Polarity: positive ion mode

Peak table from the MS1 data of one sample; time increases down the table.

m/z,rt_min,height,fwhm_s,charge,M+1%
748.268,5.91,1.3e2,4,-,-
500.242,5.91,1.2e2,5,-,-
728.285,5.91,1.1e2,3,-,-
382.607,5.91,9.1e1,4,2,57
747.757,5.91,4.7e1,2,-,-
1464.594,5.91,4.6e1,2,-,-
381.607,5.92,1.6e2,4,2,50
573.279,5.92,5.4e1,3,-,-
808.233,5.92,4.6e1,3,-,-
619.282,5.93,1.0e2,3,-,-
617.265,5.93,5.8e1,9,-,-
534.047,5.96,1.8e2,3,1,20
202.127,5.96,7.7e1,6,-,-
454.088,5.96,7.4e1,3,-,-
171.139,5.96,5.6e1,3,-,-
489.139,5.96,4.5e1,3,-,-
456.085,5.96,4.3e1,3,-,-
337.109,5.97,1.9e2,3,-,-
475.111,5.97,7.2e1,5,-,-
441.181,5.97,6.7e1,3,-,-
545.066,5.98,1.3e2,3,-,-
140.953,5.98,9.0e1,18,-,-
547.057,5.98,6.7e1,4,-,-
693.287,5.99,1.1e2,5,-,-
663.274,5.99,6.9e1,7,1,48
633.265,6.00,7.3e1,5,-,-
609.185,6.00,5.0e1,3,-,-
625.206,6.00,5.7e1,3,2,66
513.132,6.04,4.6e1,4,-,-
514.161,6.05,5.3e1,2,-,-
139.990,6.06,7.9e1,55,-,-
663.271,6.06,7.7e1,16,-,-
544.254,6.08,1.4e2,3,-,-
543.212,6.09,2.1e2,3,-,-
750.313,6.10,5.5e1,5,-,-
186.974,6.11,9.3e1,17,-,-
519.188,6.11,5.0e1,6,1,43
665.287,6.13,6.2e1,3,1,46
738.313,6.15,4.3e1,8,-,-
601.270,6.16,5.4e1,3,-,-
600.277,6.17,5.6e1,5,-,-
186.982,6.19,6.7e1,5,1,13
184.116,6.19,4.9e1,4,-,-
141.960,6.21,7.4e1,26,-,-
114.960,6.22,4.3e1,10,-,-
772.312,6.22,6.1e1,6,-,-
798.326,6.22,4.5e1,3,-,-
558.287,6.23,1.4e2,3,1,33
748.312,6.23,1.1e2,5,-,-
749.319,6.23,1.1e2,4,-,-
403.622,6.23,9.0e1,4,-,-
207.065,6.23,8.8e1,5,-,-
404.619,6.23,4.8e1,4,-,-
734.299,6.24,4.9e1,8,-,-
342.265,6.25,2.0e2,4,-,-
630.286,6.25,7.7e1,4,-,-
617.301,6.27,9.1e1,5,1,50
718.309,6.27,6.9e1,3,-,-
147.936,6.27,8.4e1,53,-,-
538.216,6.28,6.5e1,3,-,-
662.295,6.28,6.1e1,6,-,-
709.275,6.28,4.3e1,6,-,-
677.288,6.29,2.1e2,4,1,42
177.056,6.32,1.1e2,6,-,-
601.131,6.32,8.3e1,7,1,33
408.992,6.32,7.1e1,3,-,-
179.109,6.32,7.0e1,3,-,-
161.096,6.32,6.0e1,3,-,-
704.283,6.32,5.9e1,4,1,55
688.295,6.33,2.0e2,3,1,65
525.198,6.33,1.9e2,4,-,-
599.132,6.33,1.6e2,4,-,-
712.294,6.33,1.5e2,4,-,-
191.144,6.33,9.1e1,4,-,-
660.285,6.33,7.6e1,5,-,-
498.263,6.33,7.4e1,4,-,-
231.978,6.33,5.6e1,3,-,-
374.607,6.33,5.3e1,4,2,55
728.266,6.33,4.8e1,3,1,63
785.224,6.33,4.8e1,5,-,-
373.610,6.33,9.7e1,3,2,45
665.285,6.34,6.2e1,5,1,59
734.286,6.34,5.3e1,6,-,-
694.283,6.35,2.0e2,4,1,29
678.291,6.35,9.1e1,3,-,-
649.289,6.35,7.3e1,3,-,-
726.276,6.35,5.0e1,5,-,-
554.216,6.36,1.1e2,3,-,-
140.997,6.36,7.3e1,3,-,-
146.065,6.36,4.4e1,23,-,-
137.966,6.37,8.2e1,171,-,-
725.285,6.37,5.4e1,4,-,-
269.138,6.38,8.5e1,7,-,-
735.297,6.39,1.3e2,9,2,87
211.170,6.40,6.9e1,4,-,-
423.200,6.40,4.3e1,3,-,-
601.146,6.41,1.9e2,5,1,27
139.987,6.41,6.4e1,5,-,-
390.985,6.41,4.3e1,3,-,-
114.960,6.42,4.7e1,28,-,-
178.994,6.44,5.0e1,7,-,-
184.986,6.45,1.4e2,4,-,-
140.954,6.46,9.9e1,89,-,-
750.330,6.47,1.9e2,4,1,42
544.266,6.47,5.6e1,9,-,-
149.027,6.51,4.3e1,7,-,-
807.314,6.53,7.1e1,4,-,-
397.043,6.57,1.4e2,3,1,19
101.010,6.59,8.4e1,122,-,-
186.981,6.60,7.9e1,5,-,-
614.290,6.60,5.2e1,4,-,-
140.996,6.61,9.8e1,10,-,-
219.175,6.61,8.2e1,4,-,-
505.194,6.61,5.5e1,4,-,-
661.266,6.61,4.7e1,9,-,-
695.263,6.62,6.4e1,4,-,-
619.282,6.62,4.5e1,3,-,-
601.271,6.63,6.0e1,3,1,45
422.177,6.65,6.4e1,4,-,-
631.281,6.65,6.2e1,6,1,41
647.281,6.66,1.6e2,4,-,-
139.988,6.66,6.6e1,10,-,-
206.069,6.67,1.4e2,2,1,18
147.936,6.67,8.4e1,30,-,-
645.294,6.67,4.9e1,4,-,-
181.122,6.67,4.5e1,2,-,-
644.303,6.68,9.0e1,4,-,-
142.992,6.68,4.4e1,26,-,-
140.998,6.72,7.3e1,10,-,-
498.265,6.76,2.2e2,4,1,32
186.976,6.76,8.8e1,6,-,-
696.290,6.76,5.2e1,3,-,-
498.260,6.77,2.0e2,5,1,34
177.057,6.77,8.8e1,6,-,-
178.992,6.77,5.7e1,102,-,-
145.956,6.77,1.0e2,259,-,-
140.994,6.79,8.8e1,5,-,-
735.296,6.80,7.2e1,12,-,-
449.221,6.81,4.5e1,3,-,-
219.175,6.82,6.2e1,4,-,-
735.800,6.83,5.7e1,8,2,124
693.274,6.84,5.3e1,3,1,52
209.118,6.85,1.2e2,4,-,-
135.082,6.85,7.1e1,4,-,-
114.960,6.86,5.2e1,42,-,-
449.095,6.87,1.1e2,4,-,-
661.273,6.87,4.5e1,7,1,54
370.023,6.89,9.3e1,3,-,-
119.088,6.89,5.4e1,4,-,-
149.026,6.90,4.5e1,40,-,-
141.960,6.93,7.0e1,35,-,-
579.179,6.93,4.3e1,5,-,-
140.997,6.95,7.6e1,3,-,-
186.982,6.96,7.7e1,10,-,-
140.997,7.00,8.3e1,5,-,-
219.177,7.02,4.6e1,4,-,-
579.168,7.05,6.2e1,5,-,-
101.967,7.10,8.5e1,264,-,-
615.286,7.12,2.0e2,5,1,38
616.285,7.12,7.6e1,6,1,55
149.934,7.15,8.1e1,106,-,-
647.277,7.17,5.1e1,4,1,56
600.299,7.17,4.4e1,4,1,53
140.994,7.21,1.0e2,19,-,-
209.118,7.22,1.5e2,4,1,15
186.975,7.22,7.8e1,9,-,-
135.081,7.23,9.9e1,5,-,-
147.935,7.24,8.7e1,7,-,-
142.992,7.27,4.7e1,23,-,-
186.980,7.31,7.9e1,9,-,-
141.958,7.31,6.1e1,9,-,-
435.115,7.32,1.4e2,5,-,-
226.180,7.32,8.2e1,4,-,-
396.222,7.32,4.6e1,5,-,-
322.992,7.33,1.1e2,6,1,13
140.956,7.33,1.1e2,6,-,-
364.020,7.33,5.9e1,5,1,17
437.117,7.34,7.9e1,4,-,-
147.936,7.35,9.3e1,10,-,-
262.972,7.35,5.0e1,3,-,-
158.964,7.37,8.4e1,64,1,15
647.271,7.39,4.5e1,5,-,-
147.933,7.43,8.0e1,2,-,-
221.177,7.48,1.9e2,5,-,-
661.259,7.48,1.7e2,6,1,44
286.960,7.51,5.6e1,5,-,-
284.961,7.51,5.1e1,3,-,-
571.263,7.53,8.9e1,5,1,41
154.968,7.53,7.9e1,65,1,18
149.026,7.54,4.3e1,5,-,-
125.967,7.56,7.6e1,172,-,-
186.982,7.56,6.2e1,7,-,-
140.993,7.58,9.3e1,8,-,-
847.347,7.60,1.4e2,8,-,-
879.338,7.60,1.1e2,5,-,-
227.127,7.60,5.6e1,5,-,-
114.959,7.60,4.8e1,88,-,-
863.340,7.60,4.7e1,7,1,51
848.361,7.63,4.4e1,3,-,-
178.993,7.64,5.0e1,3,-,-
141.960,7.65,5.6e1,10,-,-
541.162,7.66,5.0e1,4,-,-
271.078,7.67,5.1e1,5,2,28
186.979,7.69,8.0e1,19,-,-
577.336,7.70,4.5e1,8,-,-
147.936,7.74,9.5e1,33,-,-
140.992,7.75,1.1e2,5,-,-
140.990,7.80,1.2e2,8,-,-
117.961,7.81,2.0e2,417,-,-
178.991,7.83,5.3e1,22,-,-
142.991,7.84,4.6e1,28,-,-
113.964,7.88,5.7e1,13,-,-
177.055,7.92,5.4e1,7,-,-
186.983,7.95,8.5e1,5,-,-
138.981,7.97,1.5e2,256,-,-
141.957,7.98,4.9e1,7,-,-
408.993,8.00,6.6e1,9,1,14
523.116,8.00,4.3e1,7,-,-
521.122,8.02,8.1e1,7,-,-
142.994,8.02,4.3e1,2,-,-
147.936,8.04,9.8e1,10,-,-
141.961,8.04,5.6e1,3,-,-
178.992,8.07,5.7e1,25,-,-
112.018,8.08,7.2e1,4,-,-
137.968,8.09,6.3e1,5,-,-
186.984,8.13,6.1e1,4,-,-
141.960,8.17,5.0e1,13,-,-
187.926,8.19,4.7e1,6,-,-
228.196,8.19,6.1e1,7,-,-
177.056,8.22,5.4e1,8,-,-
182.964,8.23,7.6e1,154,-,-
481.232,8.23,4.7e1,6,-,-
142.989,8.26,4.3e1,6,-,-
637.268,8.27,6.4e1,6,-,-
944.361,8.28,6.8e1,9,1,62
481.245,8.28,4.3e1,6,-,-
181.123,8.30,2.0e2,9,1,16
465.681,8.30,8.8e1,7,2,55
336.025,8.31,1.1e2,10,1,20
140.995,8.32,1.1e2,35,-,-
199.136,8.32,7.4e1,3,-,-
637.273,8.32,5.7e1,7,-,-
340.001,8.33,9.4e1,10,-,-
149.934,8.33,8.8e1,77,-,-
341.998,8.33,8.0e1,9,-,-
465.685,8.35,6.3e1,8,-,-
199.134,8.36,5.0e1,3,-,-
281.174,8.36,4.6e1,9,-,-
265.103,8.41,5.3e1,4,-,-
133.979,8.41,4.4e1,5,-,-
186.981,8.43,7.2e1,3,-,-
141.959,8.44,5.2e1,20,-,-
113.965,8.45,5.6e1,70,-,-
637.262,8.45,5.5e1,7,-,-
111.521,8.47,5.3e1,4,-,-
265.106,8.49,6.7e1,11,-,-
178.992,8.51,5.2e1,54,-,-
142.992,8.52,4.3e1,12,-,-
140.953,8.55,1.0e2,24,-,-
158.963,8.55,7.2e1,35,-,-
265.106,8.58,6.3e1,9,-,-
637.273,8.58,4.8e1,8,-,-
186.980,8.59,8.5e1,26,1,17
515.182,8.59,7.8e1,17,2,48
236.165,8.59,6.7e1,11,-,-
221.175,8.60,7.7e1,12,-,-
516.181,8.60,5.6e1,11,2,45
140.952,8.63,9.0e1,5,-,-
133.977,8.67,6.1e1,177,-,-
488.659,8.72,1.6e2,19,2,57
154.967,8.72,6.4e1,28,-,-
488.656,8.73,1.6e2,6,2,60
140.954,8.74,7.9e1,12,-,-
186.976,8.78,8.5e1,5,-,-
325.235,8.80,4.5e1,7,-,-
434.154,8.81,1.5e2,18,2,43
435.155,8.82,7.2e1,16,-,-
636.259,8.82,4.7e1,5,-,-
635.253,8.85,1.1e2,17,-,-
942.344,8.89,5.3e1,17,-,-
636.253,8.89,4.8e1,9,-,-
140.951,8.90,6.9e1,3,-,-
243.886,8.98,4.7e1,24,-,-
147.936,8.99,1.0e2,55,-,-
158.964,8.99,6.2e1,45,-,-
289.291,9.01,1.3e2,6,-,-
154.969,9.01,6.4e1,13,-,-
140.995,9.03,1.1e2,32,-,-
113.965,9.04,4.8e1,33,-,-
186.981,9.08,6.7e1,10,-,-
177.056,9.09,1.3e2,7,-,-
149.025,9.10,1.0e2,18,-,-
962.347,9.10,4.4e1,7,-,-
483.170,9.12,6.2e1,8,2,58
140.954,9.13,7.6e1,27,-,-
125.964,9.13,5.8e1,4,-,-
655.267,9.16,4.7e1,10,-,-
100.960,9.19,4.3e1,25,-,-
636.262,9.20,4.3e1,6,-,-
489.663,9.23,4.3e1,6,-,-
139.989,9.24,8.3e1,148,-,-
140.990,9.25,1.0e2,4,-,-
942.342,9.25,6.0e1,21,-,-
125.967,9.25,5.7e1,41,-,-
142.991,9.30,4.3e1,12,-,-
101.965,9.31,6.3e1,7,-,-
244.263,9.32,4.7e1,8,-,-
316.284,9.34,5.4e1,7,-,-
149.024,9.34,5.4e1,12,-,-
943.348,9.34,4.4e1,19,-,-
636.253,9.35,4.6e1,4,-,-
472.670,9.40,6.6e1,24,2,55
323.150,9.45,5.0e1,11,-,-
178.992,9.47,5.4e1,8,-,-
140.954,9.49,8.0e1,7,-,-
497.653,9.49,5.1e1,14,1,46
316.285,9.50,1.8e2,21,1,25
140.994,9.50,8.9e1,14,-,-
186.981,9.54,7.4e1,61,-,-
194.119,9.55,8.6e1,8,-,-
147.935,9.56,1.2e2,68,-,-
243.887,9.56,5.7e1,12,-,-
178.990,9.56,5.3e1,7,-,-
140.952,9.57,6.4e1,12,-,-
307.082,9.57,4.3e1,5,-,-
637.271,9.58,5.3e1,26,-,-
465.677,9.59,5.7e1,8,-,-
149.934,9.61,9.7e1,144,-,-
929.374,9.62,4.3e1,5,-,-
158.962,9.64,6.2e1,4,-,-
308.090,9.66,6.5e1,17,-,-
481.163,9.66,6.0e1,25,-,-
243.883,9.67,4.5e1,4,-,-
480.663,9.68,1.1e2,20,1,39
456.666,9.68,4.7e1,4,-,-
158.965,9.70,5.0e1,15,-,-
149.024,9.70,5.0e1,29,-,-
928.363,9.71,1.7e2,22,1,52
307.082,9.71,7.0e1,10,-,-
624.286,9.71,4.8e1,3,-,-
623.283,9.74,1.6e2,28,-,-
140.956,9.74,6.5e1,8,-,-
178.992,9.74,4.8e1,16,-,-
186.002,9.75,4.4e1,5,-,-
140.997,9.77,8.1e1,8,-,-
465.174,9.78,1.3e2,27,2,51
930.376,9.80,4.4e1,5,-,-
154.970,9.83,4.8e1,10,-,-
111.520,9.83,4.5e1,7,-,-
316.290,9.83,1.2e2,5,-,-
133.976,9.86,6.5e1,22,-,-
480.660,9.87,8.4e1,12,-,-
140.951,9.87,5.7e1,8,-,-
158.963,9.88,4.3e1,22,-,-
113.965,9.89,4.6e1,48,-,-
415.209,9.89,6.3e1,8,-,-
209.190,9.91,1.9e2,28,1,19
243.886,9.91,6.3e1,15,-,-
353.206,9.92,4.9e1,5,-,-
318.301,9.93,1.9e2,7,1,28
154.968,9.93,5.8e1,123,-,-
318.300,9.94,2.2e2,29,1,24
307.084,9.94,5.2e1,31,-,-
308.087,9.94,4.5e1,7,-,-
140.955,9.96,6.5e1,9,-,-
125.964,9.96,4.5e1,5,-,-
199.170,9.98,5.2e1,4,-,-
316.321,9.98,4.4e1,5,-,-
243.883,10.00,5.9e1,3,-,-
153.128,10.00,4.6e1,27,-,-
135.117,10.00,1.0e2,26,-,-
111.118,10.00,8.2e1,24,-,-
415.213,10.01,7.1e1,12,-,-
337.234,10.02,2.0e2,25,-,-
191.179,10.03,1.3e2,27,1,20
346.294,10.03,7.0e1,11,-,-
297.244,10.04,5.0e1,9,-,-
199.170,10.05,5.2e1,3,-,-
113.968,10.05,4.3e1,5,-,-
177.054,10.06,5.8e1,21,-,-
297.240,10.08,5.5e1,6,-,-
353.211,10.10,9.3e1,16,1,25
623.282,10.11,9.3e1,35,-,-
225.092,10.11,6.6e1,22,-,-
465.175,10.11,7.1e1,9,2,53
199.170,10.13,4.6e1,11,-,-
112.016,10.14,1.8e2,11,-,-
140.953,10.14,5.7e1,13,-,-
111.521,10.15,5.1e1,19,-,-
177.055,10.18,6.7e1,139,-,-
381.261,10.20,7.9e1,17,-,-
417.179,10.20,4.7e1,15,-,-
415.212,10.22,6.2e1,6,-,-
297.243,10.22,4.4e1,2,-,-
353.212,10.26,9.5e1,8,-,-
346.296,10.27,6.5e1,12,-,-
367.144,10.28,4.4e1,14,2,40
147.936,10.30,9.3e1,9,-,-
199.172,10.30,4.4e1,7,-,-
213.148,10.31,1.7e2,27,-,-
